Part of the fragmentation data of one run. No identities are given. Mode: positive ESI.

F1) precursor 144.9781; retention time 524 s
102.0715 [183]
103.0547 [211]
103.9551 [173]
104.0457 [873]
119.9768 [164]
121.9654 [999]
131.9575 [95]

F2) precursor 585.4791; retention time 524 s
147.0518 [135]
163.0686 [84]
195.0983 [66]
242.0441 [89]
287.2673 [101]
332.1207 [113]
395.3572 [125]
411.3560 [241]
412.3707 [226]
416.1383 [138]
437.3961 [71]
441.3085 [130]
582.4332 [133]
583.3146 [103]
583.3504 [135]
583.5046 [204]
585.4720 [999]

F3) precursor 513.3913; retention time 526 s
105.0655 [181]
142.9350 [192]
169.0299 [192]
177.1578 [143]
189.1610 [479]
191.1770 [143]
192.1830 [196]
193.1351 [147]
203.1426 [185]
203.1791 [456]
204.1812 [694]
209.0771 [151]
229.1992 [336]
233.2143 [173]
244.2196 [170]
259.2403 [136]
263.1983 [999]
343.1537 [173]
369.2349 [245]
451.9030 [117]
453.0984 [166]
453.3876 [185]
454.3736 [324]
470.3320 [173]
495.4062 [241]
510.2150 [155]
511.2712 [151]
513.3886 [920]

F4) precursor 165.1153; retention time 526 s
107.0611 [225]
124.0875 [999]
148.0837 [420]

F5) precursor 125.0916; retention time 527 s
123.8571 [8]
124.0377 [31]
124.0862 [999]
124.1156 [13]
124.9865 [9]
125.0872 [237]

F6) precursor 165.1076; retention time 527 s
107.0619 [130]
122.0663 [108]
124.0861 [851]
125.0738 [165]
148.0836 [192]
163.0810 [194]
165.1099 [999]

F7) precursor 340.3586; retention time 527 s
191.0716 [628]
253.9526 [813]
264.1275 [999]
299.1538 [728]
301.1360 [885]

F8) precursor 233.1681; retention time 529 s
87.9757 [513]
163.0821 [845]
172.0383 [640]
173.0281 [628]
186.1024 [423]
191.1006 [487]
204.1154 [999]

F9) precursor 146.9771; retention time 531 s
104.0457 [512]
123.9643 [999]
124.0742 [128]
130.0255 [467]
133.9606 [73]
146.9779 [425]

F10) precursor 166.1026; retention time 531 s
120.0821 [175]
124.0845 [999]
125.0742 [132]
148.0836 [96]
149.0917 [137]
164.0960 [126]

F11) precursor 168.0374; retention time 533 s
109.0023 [320]
121.0803 [320]
125.0862 [999]
151.0148 [346]
152.0067 [263]
168.0388 [749]

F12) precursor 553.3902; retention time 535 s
107.9637 [198]
130.0628 [162]
212.0400 [110]
215.0630 [102]
225.0363 [96]
256.1940 [112]
262.2477 [102]
263.1948 [360]
269.1343 [38]
272.1249 [99]
299.3010 [165]
313.1789 [867]
314.1849 [30]
342.7670 [41]
345.0022 [102]
467.2496 [82]
527.8096 [93]
539.4761 [91]
550.5920 [80]
550.6370 [236]
550.9764 [96]
551.4296 [310]
551.6223 [176]
553.3909 [999]

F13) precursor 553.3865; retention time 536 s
149.0927 [613]
197.1150 [560]
216.0677 [253]
262.2554 [999]
268.2732 [626]
294.2256 [227]
298.3458 [373]
313.1802 [507]
354.2090 [400]
363.1784 [706]
383.2764 [560]
403.2426 [640]
407.3250 [480]
420.0329 [253]
466.4022 [346]
480.2788 [520]
488.2982 [453]
510.2470 [680]
515.4951 [507]
516.5158 [533]
517.4653 [440]
529.3048 [653]
535.5020 [426]
550.6481 [706]
551.5048 [573]
551.6183 [320]

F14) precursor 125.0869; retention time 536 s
124.0360 [12]
124.0871 [999]
124.3538 [10]
125.0851 [164]

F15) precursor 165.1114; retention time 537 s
83.0609 [269]
124.0855 [591]
125.0693 [211]
149.0954 [255]
165.1113 [999]

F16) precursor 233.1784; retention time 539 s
190.0577 [888]
231.1255 [999]

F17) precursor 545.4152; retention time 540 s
90.9839 [45]
144.9426 [57]
175.9619 [124]
190.0214 [118]
209.1105 [51]
212.0342 [169]
233.1151 [337]
263.1761 [185]
277.9167 [261]
278.9836 [118]
345.1457 [105]
377.2026 [108]
393.2999 [121]
400.1953 [172]
441.1425 [194]
498.9164 [51]
500.9985 [127]
507.7398 [92]
529.3913 [121]
542.4474 [118]
545.4174 [999]

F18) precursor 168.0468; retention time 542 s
140.1092 [638]
151.0191 [999]
152.0029 [832]

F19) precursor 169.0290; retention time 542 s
95.0854 [122]
150.0683 [368]
151.0112 [161]
152.0052 [653]
169.0300 [999]

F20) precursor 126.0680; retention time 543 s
125.0850 [598]
126.0271 [50]
126.0650 [999]
126.0863 [156]

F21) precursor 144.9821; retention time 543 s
104.0444 [186]
121.9674 [612]
122.0099 [59]
122.9704 [46]
144.9838 [999]

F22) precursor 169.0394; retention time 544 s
126.1046 [999]
152.0089 [952]

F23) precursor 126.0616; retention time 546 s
84.0654 [999]

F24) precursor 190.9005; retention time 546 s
104.0075 [728]
130.0275 [999]
173.0287 [985]
174.0725 [756]

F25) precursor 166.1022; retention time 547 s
124.0881 [999]
125.0748 [211]
149.0710 [143]

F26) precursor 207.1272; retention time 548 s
117.0329 [100]
125.0670 [59]
126.0711 [62]
165.1156 [478]
166.0966 [140]
167.0962 [73]
207.1242 [999]

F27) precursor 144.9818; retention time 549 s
103.0467 [69]
104.0451 [479]
104.0650 [146]
121.9658 [999]
122.9709 [67]
129.0321 [100]
131.9660 [62]
144.9811 [793]

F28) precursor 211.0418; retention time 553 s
150.0613 [51]
152.0083 [456]
167.1225 [283]
168.0766 [999]
169.0910 [132]
194.0172 [250]
195.0213 [142]
211.0448 [122]

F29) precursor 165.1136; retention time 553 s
124.0512 [126]
124.0849 [228]
148.0868 [74]
165.1113 [999]

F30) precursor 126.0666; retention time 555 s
125.0368 [81]
125.0872 [809]
126.0659 [999]
126.0930 [205]

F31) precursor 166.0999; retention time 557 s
85.0412 [32]
120.0833 [30]
124.0855 [101]
166.0972 [999]

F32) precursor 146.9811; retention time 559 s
104.0462 [198]
104.1436 [44]
123.9637 [780]
124.9737 [206]
130.0233 [173]
133.9542 [111]
146.9819 [999]

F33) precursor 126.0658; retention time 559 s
125.0885 [775]
125.1351 [23]
126.0254 [84]
126.0675 [999]
126.0934 [272]

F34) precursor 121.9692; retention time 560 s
121.9652 [644]
122.0688 [477]
122.0952 [999]

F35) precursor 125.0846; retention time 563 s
124.0398 [9]
124.0862 [999]
125.0259 [22]
125.0453 [13]
125.0849 [237]

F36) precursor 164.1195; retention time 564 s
124.0846 [497]
148.0829 [433]
164.1176 [999]

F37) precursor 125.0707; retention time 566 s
124.0325 [15]
124.0864 [999]
124.1578 [6]
125.0408 [15]
125.0861 [132]

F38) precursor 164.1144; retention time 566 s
138.9735 [268]
141.0604 [205]
148.0878 [999]
164.1170 [610]

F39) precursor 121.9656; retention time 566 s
96.0705 [666]
105.0668 [361]
121.9653 [999]

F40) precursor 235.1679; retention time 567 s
86.0917 [999]
87.9771 [603]
148.0109 [747]
162.0925 [288]
174.0132 [288]
191.0158 [369]
191.1427 [378]
193.1044 [342]

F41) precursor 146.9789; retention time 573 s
104.0433 [389]
123.9669 [250]
124.9715 [164]
146.9819 [999]

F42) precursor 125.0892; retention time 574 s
116.9743 [47]
125.0857 [999]

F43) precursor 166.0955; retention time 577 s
108.0575 [68]
124.0855 [344]
125.0912 [53]
149.0922 [39]
166.0948 [999]

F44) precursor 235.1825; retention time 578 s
86.0968 [140]
168.0349 [80]
190.0192 [73]
200.8745 [39]
235.1797 [999]

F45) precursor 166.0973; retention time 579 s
124.0864 [173]
125.0759 [26]
148.0890 [28]
151.0097 [29]
166.0973 [999]

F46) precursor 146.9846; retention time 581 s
104.0469 [812]
105.1116 [86]
105.9573 [395]
123.9641 [999]

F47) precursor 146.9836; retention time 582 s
123.9631 [999]

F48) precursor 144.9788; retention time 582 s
85.0372 [164]
104.0467 [492]
104.1189 [50]
104.1338 [34]
121.9666 [999]
131.9601 [148]

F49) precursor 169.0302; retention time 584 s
83.0323 [138]
126.0952 [219]
151.0175 [138]
152.0039 [167]
169.0318 [999]

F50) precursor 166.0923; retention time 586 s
124.0873 [999]
151.0123 [382]

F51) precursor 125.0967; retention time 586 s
123.9893 [11]
124.0876 [999]
124.9495 [6]
125.0897 [157]
125.1138 [15]

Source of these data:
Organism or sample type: Homo sapiens
Acquired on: maXis
Study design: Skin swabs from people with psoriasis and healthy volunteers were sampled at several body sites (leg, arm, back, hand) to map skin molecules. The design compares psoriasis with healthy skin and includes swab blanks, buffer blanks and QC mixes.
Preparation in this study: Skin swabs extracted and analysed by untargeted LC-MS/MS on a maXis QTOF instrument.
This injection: material: skin swab; clinical group: healthy
Dataset: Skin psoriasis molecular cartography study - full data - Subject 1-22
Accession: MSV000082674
